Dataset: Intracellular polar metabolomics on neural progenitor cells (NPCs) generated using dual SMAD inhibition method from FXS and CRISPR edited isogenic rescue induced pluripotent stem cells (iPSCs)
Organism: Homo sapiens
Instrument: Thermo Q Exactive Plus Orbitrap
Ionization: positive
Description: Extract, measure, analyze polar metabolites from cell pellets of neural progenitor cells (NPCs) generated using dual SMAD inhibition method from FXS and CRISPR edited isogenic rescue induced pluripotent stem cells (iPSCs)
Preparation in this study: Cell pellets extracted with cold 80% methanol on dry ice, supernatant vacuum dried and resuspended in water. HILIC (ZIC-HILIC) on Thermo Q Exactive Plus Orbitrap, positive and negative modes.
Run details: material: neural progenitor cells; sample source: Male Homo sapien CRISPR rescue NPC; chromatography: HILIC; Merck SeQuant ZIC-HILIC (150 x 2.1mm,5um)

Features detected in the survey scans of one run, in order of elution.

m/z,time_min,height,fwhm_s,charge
150.091,13.33,4.4e4,56,-
128.082,13.38,5.0e4,48,-
823.761,13.40,8.6e4,14,-
744.677,13.40,7.8e4,12,-
215.102,13.40,6.4e4,98,-
222.112,13.40,6.1e4,94,-
200.092,13.40,5.4e4,29,-
248.112,13.40,5.2e4,39,-
73.077,13.40,5.2e4,23,-
168.138,13.40,4.7e4,14,-
247.106,13.40,4.6e4,58,-
313.175,13.40,4.4e4,61,-
188.129,13.40,3.0e4,14,-
198.079,13.42,5.1e4,38,-
184.097,13.42,5.0e4,41,-
156.990,13.42,5.0e4,143,-
123.059,13.42,4.4e4,17,-
209.149,13.42,3.7e4,10,-
206.024,13.45,6.1e4,83,-
105.111,13.45,5.9e4,20,-
993.904,13.45,5.4e4,19,-
194.093,13.47,5.6e4,197,-
136.056,13.47,4.7e4,43,-
221.074,13.47,2.9e4,9,-
823.426,13.50,7.6e4,10,-
360.149,13.52,5.4e4,12,-
178.035,13.52,3.9e4,12,-
208.133,13.55,4.5e4,13,-
147.068,13.57,4.4e4,48,-
170.117,13.57,3.4e4,10,-
212.084,13.59,6.5e4,33,-
123.051,13.59,5.7e4,55,-
115.095,13.59,4.7e4,52,-
105.099,13.59,3.9e4,25,-
100.040,13.62,4.7e4,25,-
122.086,13.62,4.5e4,20,-
206.102,13.62,4.0e4,35,-
375.937,13.62,3.6e4,16,-
190.097,13.62,3.6e4,23,-
250.093,13.64,2.1e5,7,-
239.149,13.64,1.2e5,59,-
192.113,13.64,6.2e4,80,-
174.160,13.64,5.5e4,85,-
185.165,13.64,4.2e4,13,-
122.096,13.67,4.8e4,91,-
567.969,13.67,4.5e4,25,-
192.138,13.67,4.3e4,56,-
152.082,13.67,3.6e4,23,-
83.086,13.69,5.0e4,68,-
254.938,13.69,3.2e4,9,-
252.163,13.71,1.5e5,28,2
123.060,13.71,5.4e4,19,-
617.696,13.74,1.2e5,14,-
300.891,13.74,4.9e4,145,-
429.278,13.76,4.2e4,12,-
178.035,13.76,4.0e4,43,-
335.944,13.79,4.0e4,13,-
164.107,13.81,3.0e4,19,-
383.217,13.84,4.7e4,97,-
137.107,13.84,4.3e4,12,-
179.081,13.84,4.1e4,55,-
75.094,13.84,3.9e4,36,-
196.107,13.84,3.6e4,19,-
617.822,13.86,1.5e5,20,-
706.653,13.86,7.4e4,22,-
621.067,13.86,7.3e4,17,-
830.672,13.86,6.0e4,13,-
123.060,13.86,4.7e4,10,-
157.028,13.86,2.9e4,9,-
706.081,13.88,1.9e5,22,-
118.082,13.88,7.9e4,91,-
97.040,13.88,5.0e4,54,-
223.154,13.88,4.1e4,54,-
91.054,13.91,8.7e4,7,-
993.904,13.91,7.0e4,26,-
128.143,13.91,4.0e4,39,-
216.087,13.91,2.9e4,14,-
217.950,13.93,6.6e4,58,-
118.083,13.93,6.2e4,9,-
830.757,13.93,4.6e4,7,-
618.323,13.96,9.9e4,26,-
744.587,13.96,6.4e4,42,-
166.064,13.96,4.6e4,28,-
168.102,13.96,4.1e4,7,-
127.050,13.96,3.7e4,36,-
365.207,13.98,3.9e4,39,-
279.101,13.98,3.5e4,22,-
170.117,13.98,2.6e4,9,-
294.202,14.00,4.0e4,9,-
198.079,14.00,3.6e4,14,-
180.044,14.00,3.4e4,7,-
201.160,14.00,3.1e4,10,-
705.794,14.03,7.5e4,42,-
828.922,14.03,6.8e4,16,-
212.084,14.03,5.1e4,42,-
75.058,14.03,4.0e4,29,-
429.278,14.03,3.8e4,20,-
89.073,14.03,3.7e4,16,-
105.099,14.03,3.4e4,14,-
414.877,14.03,3.4e4,28,-
105.111,14.05,3.4e4,12,-
172.169,14.08,3.8e4,33,-
117.139,14.08,3.3e4,28,-
358.233,14.08,3.2e4,17,-
132.149,14.08,3.1e4,19,-
97.029,14.10,5.2e4,65,-
333.168,14.13,3.9e4,43,-
185.165,14.13,3.2e4,23,-
156.042,14.15,9.9e4,93,-
132.089,14.15,4.6e4,70,-
222.181,14.15,3.7e4,12,-
81.070,14.15,3.1e4,16,-
240.142,14.15,3.1e4,14,-
160.116,14.15,3.0e4,10,-
705.938,14.17,1.5e5,29,-
621.819,14.17,5.5e4,12,-
123.060,14.17,5.0e4,19,-
122.086,14.17,4.9e4,20,-
100.040,14.17,4.1e4,64,-
164.930,14.17,3.8e4,41,-
184.097,14.17,3.7e4,36,-
180.113,14.17,3.6e4,10,-
112.039,14.20,4.2e4,36,-
128.082,14.20,3.9e4,13,-
133.079,14.20,3.4e4,7,-
618.198,14.22,2.0e5,32,-
200.092,14.22,4.5e4,59,-
168.102,14.25,4.2e4,62,-
200.058,14.25,3.9e4,16,-
278.247,14.27,3.9e4,23,-
179.081,14.27,3.3e4,9,-
216.087,14.27,2.9e4,13,-
91.055,14.29,8.3e4,20,-
118.083,14.29,6.6e4,14,-
313.175,14.29,4.6e4,7,-
198.079,14.29,4.1e4,36,-
148.087,14.32,3.4e4,10,-
157.028,14.32,3.4e4,17,-
125.060,14.32,3.1e4,9,-
706.653,14.34,7.0e4,26,-
123.060,14.34,4.4e4,9,-
285.200,14.34,3.9e4,12,-
164.070,14.37,3.9e4,49,-
158.117,14.37,3.9e4,17,-
198.112,14.37,3.7e4,23,-
150.027,14.37,3.4e4,23,-
335.944,14.39,3.8e4,25,-
360.149,14.39,3.8e4,13,-
188.129,14.39,3.2e4,13,-
122.086,14.41,4.5e4,10,-
123.059,14.41,4.3e4,9,-
196.106,14.41,4.1e4,13,-
208.133,14.41,3.9e4,9,-
133.079,14.41,3.7e4,25,-
205.086,14.41,3.0e4,14,-
147.055,14.44,3.3e4,7,-
127.050,14.46,4.9e4,98,-
74.099,14.49,6.7e4,33,-
88.079,14.49,6.5e4,42,-
248.112,14.49,5.0e4,49,-
212.104,14.49,4.7e4,14,-
105.106,14.49,4.6e4,9,-
217.950,14.49,4.4e4,117,-
150.091,14.49,4.3e4,48,-
152.107,14.49,4.1e4,19,-
136.067,14.49,4.0e4,29,-
172.169,14.49,3.7e4,33,-
117.066,14.49,3.0e4,7,-
993.904,14.51,8.3e4,19,-
621.317,14.54,2.1e5,14,-
124.112,14.54,4.0e4,14,-
188.139,14.54,3.5e4,14,-
103.123,14.54,3.4e4,12,-
705.793,14.56,5.2e4,20,-
78.881,14.56,4.1e4,39,-
222.181,14.56,3.7e4,26,-
180.044,14.56,3.6e4,22,-
185.128,14.58,5.2e4,174,-
122.086,14.58,5.1e4,14,-
168.138,14.58,5.0e4,116,-
215.102,14.58,4.2e4,36,-
150.055,14.58,4.2e4,45,-
91.054,14.61,8.2e4,10,-
823.761,14.61,7.8e4,12,-
744.768,14.63,5.6e4,12,-
95.086,14.66,4.4e4,126,-
170.117,14.66,3.9e4,17,-
215.157,14.66,3.4e4,26,-
103.087,14.68,5.5e4,135,-
712.075,14.68,5.3e4,17,-
141.121,14.68,4.5e4,13,-
196.107,14.68,3.2e4,9,-
127.087,14.70,4.9e5,113,-
209.149,14.70,6.2e4,71,-
183.079,14.70,5.0e4,54,-
706.511,14.73,8.3e4,58,-
706.654,14.73,4.3e4,12,-
88.079,14.75,6.4e4,19,-
74.099,14.75,6.2e4,19,-
123.060,14.75,5.1e4,28,-
268.119,14.75,4.7e4,33,-
120.081,14.78,5.3e4,39,-
122.086,14.78,5.2e4,23,-
212.105,14.78,4.9e4,25,-
121.076,14.78,3.9e4,16,-
201.972,14.78,3.8e4,13,-
148.108,14.80,5.4e4,145,-
206.067,14.80,4.2e4,91,-
313.175,14.80,4.2e4,35,-
128.143,14.80,4.0e4,41,-
118.083,14.83,6.6e4,41,-
150.112,14.83,5.5e4,116,-
200.058,14.83,3.5e4,13,-
220.117,14.83,3.3e4,6,-
829.089,14.83,2.9e4,10,-
994.105,14.85,5.3e4,19,-
148.116,14.85,4.9e4,6,-
97.029,14.87,5.2e4,75,-
172.112,14.87,4.4e4,13,-
145.049,14.87,4.4e4,97,-
193.122,14.87,4.4e4,80,-
178.134,14.87,4.3e4,52,-
191.081,14.87,3.9e4,12,-
333.168,14.87,3.8e4,17,-
85.029,14.87,3.5e4,19,-
710.792,14.90,5.3e4,26,-
210.133,14.90,4.1e4,17,-
744.678,14.92,4.8e4,14,-
179.118,14.92,4.1e4,14,-
248.112,14.92,3.9e4,26,-
240.142,14.95,3.7e4,26,-
178.035,14.95,3.2e4,9,-
621.818,14.97,7.0e4,17,-
128.090,14.97,3.9e4,41,-
174.112,14.97,3.8e4,12,-
216.087,14.97,3.3e4,12,-
178.086,14.99,5.5e4,52,-
105.045,14.99,4.0e4,33,-
160.116,14.99,3.7e4,39,-
115.050,14.99,3.6e4,30,-
150.026,15.02,3.7e4,9,-
163.144,15.02,3.2e4,20,-
81.070,15.02,3.2e4,17,-
174.149,15.02,2.8e4,9,-
251.160,15.04,8.6e4,119,-
208.133,15.04,4.2e4,19,-
174.160,15.07,4.0e4,30,-
185.165,15.07,4.0e4,17,-
175.090,15.07,3.6e4,13,-
213.094,15.09,4.7e4,127,-
617.696,15.12,6.8e4,28,-
88.095,15.12,3.7e4,7,-
78.865,15.12,2.9e4,13,-
222.181,15.14,4.4e4,9,-
180.044,15.14,3.9e4,23,-
117.066,15.14,3.6e4,19,-
75.058,15.16,4.9e4,25,-
166.064,15.16,4.8e4,38,-
75.094,15.16,4.3e4,70,-
184.097,15.16,4.0e4,64,-
121.076,15.16,3.9e4,12,-
123.051,15.19,5.6e4,57,-
212.084,15.19,4.7e4,10,-
78.897,15.19,3.5e4,14,-
621.693,15.21,1.1e5,28,-
454.870,15.21,4.2e4,23,-
317.934,15.21,3.6e4,9,-
248.077,15.21,3.0e4,9,-
198.079,15.24,3.7e4,17,-
88.079,15.26,6.1e4,9,-
122.086,15.26,4.4e4,26,-
179.081,15.26,4.2e4,54,-
83.086,15.26,4.0e4,17,-
994.105,15.28,8.7e4,13,-
141.121,15.28,4.0e4,28,-
200.092,15.31,4.3e4,35,-
714.640,15.31,4.0e4,7,-
150.055,15.31,4.0e4,41,-
324.216,15.33,5.3e4,62,-
184.108,15.33,4.8e4,29,-
123.052,15.33,4.8e4,9,-
172.169,15.33,4.6e4,36,-
201.160,15.33,3.7e4,14,-
128.090,15.33,3.7e4,17,-
175.144,15.36,1.6e5,6,-
168.102,15.36,5.2e4,29,-
706.654,15.36,5.0e4,17,-
122.096,15.36,4.0e4,20,-
216.087,15.36,3.3e4,10,-
206.024,15.38,6.5e4,22,-
115.050,15.38,4.2e4,16,-
174.149,15.38,3.5e4,10,-
123.079,15.38,3.4e4,16,-
91.055,15.40,1.0e5,81,-
118.082,15.40,6.9e4,23,-
706.511,15.40,4.5e4,10,-
198.079,15.40,3.5e4,14,-
710.792,15.43,6.9e4,22,-
149.013,15.43,4.6e4,22,-
140.997,15.43,3.3e4,9,-
234.185,15.45,4.0e4,19,-
210.133,15.45,3.8e4,13,-
100.040,15.45,3.7e4,71,-
127.087,15.48,5.1e5,29,-
136.076,15.48,7.6e4,181,-
118.082,15.48,7.6e4,41,-
87.056,15.48,5.1e4,210,-
126.066,15.48,4.5e4,142,-
160.116,15.48,3.8e4,10,-
744.769,15.50,5.4e4,10,-
208.133,15.50,3.7e4,22,-
175.108,15.50,3.6e4,25,-
133.079,15.53,4.9e4,59,-
429.278,15.53,4.7e4,58,-
88.095,15.53,4.5e4,42,-
124.112,15.53,3.7e4,36,-
135.080,15.53,3.5e4,9,-
178.134,15.53,3.4e4,28,-
268.118,15.55,4.4e4,43,-
110.097,15.57,5.3e4,64,-
123.060,15.57,5.2e4,38,-
105.106,15.60,4.4e4,80,-
148.087,15.60,3.6e4,12,-
112.040,15.60,3.6e4,7,-
294.202,15.62,4.8e4,74,-
81.070,15.62,4.0e4,43,-
185.165,15.62,3.7e4,22,-
164.930,15.62,3.0e4,10,-
188.139,15.65,3.2e4,17,-
215.157,15.67,4.6e4,38,-
109.101,15.67,4.3e4,90,-
322.992,15.67,4.2e4,26,-
191.081,15.67,3.6e4,20,-
212.103,15.69,5.6e4,10,-
117.139,15.69,3.8e4,38,-
127.087,15.72,4.9e5,14,-
346.982,15.72,4.7e4,51,-
184.108,15.72,4.4e4,42,-
128.143,15.72,4.2e4,25,-
239.106,15.74,2.4e5,7,-
164.070,15.74,4.8e4,55,-
122.086,15.74,4.3e4,14,-
141.121,15.74,3.6e4,22,-
197.128,15.77,5.0e4,65,-
171.138,15.77,3.4e4,28,-
119.086,15.79,1.3e5,204,-
292.186,15.79,3.8e4,13,-
137.107,15.79,3.8e4,10,-
153.091,15.79,3.7e4,19,-
166.064,15.81,5.1e4,43,-
212.105,15.81,4.8e4,20,-
179.081,15.81,4.2e4,28,-
150.027,15.81,3.8e4,23,-
174.076,15.81,3.6e4,14,-
123.060,15.84,5.3e4,20,-
210.133,15.86,3.9e4,19,-
127.087,15.89,4.8e5,23,-
174.112,15.89,4.1e4,14,-
118.083,15.91,5.3e4,13,-
360.149,15.91,4.7e4,14,-
148.116,15.91,4.4e4,20,-
115.050,15.91,4.3e4,22,-
168.102,15.91,4.2e4,17,-
123.079,15.91,3.6e4,10,-
119.085,15.94,1.1e5,13,-
233.914,15.94,5.2e4,46,-
122.086,15.94,4.8e4,10,-
248.113,15.94,3.5e4,10,-
161.071,15.94,3.2e4,12,-
621.066,15.96,9.4e4,14,-
268.119,15.96,4.8e4,13,-
163.086,15.96,4.7e4,43,-
208.133,15.96,3.1e4,10,-
206.025,15.98,4.8e4,9,-
121.076,15.98,4.0e4,25,-
377.926,15.98,3.6e4,12,-
317.934,15.98,3.4e4,54,-
398.264,16.01,3.4e4,16,-
621.693,16.03,1.4e5,28,-
180.044,16.03,4.0e4,17,-
178.134,16.03,4.0e4,28,-
147.983,16.06,3.6e4,17,-
252.191,16.06,3.6e4,16,-
184.097,16.06,3.4e4,19,-
340.267,16.08,3.3e4,22,-
710.791,16.10,9.6e4,7,-
175.090,16.10,3.9e4,35,-
191.186,16.13,3.7e4,9,-
175.108,16.13,3.0e4,25,-
617.947,16.15,9.6e4,17,-
148.108,16.15,5.1e4,43,-
360.149,16.15,4.3e4,12,-
617.822,16.18,5.4e4,13,-
235.913,16.18,3.7e4,13,-
196.097,16.18,3.6e4,9,-
128.143,16.20,3.7e4,12,-
322.992,16.20,3.4e4,7,-
122.086,16.23,4.6e4,26,-
142.142,16.25,3.6e4,13,-
164.070,16.30,4.3e4,19,-
127.087,16.32,4.7e5,10,-
148.087,16.32,3.0e4,13,-
109.101,16.35,5.1e4,25,-
201.972,16.35,4.2e4,17,-
163.144,16.35,3.7e4,32,-
126.128,16.35,3.4e4,7,-
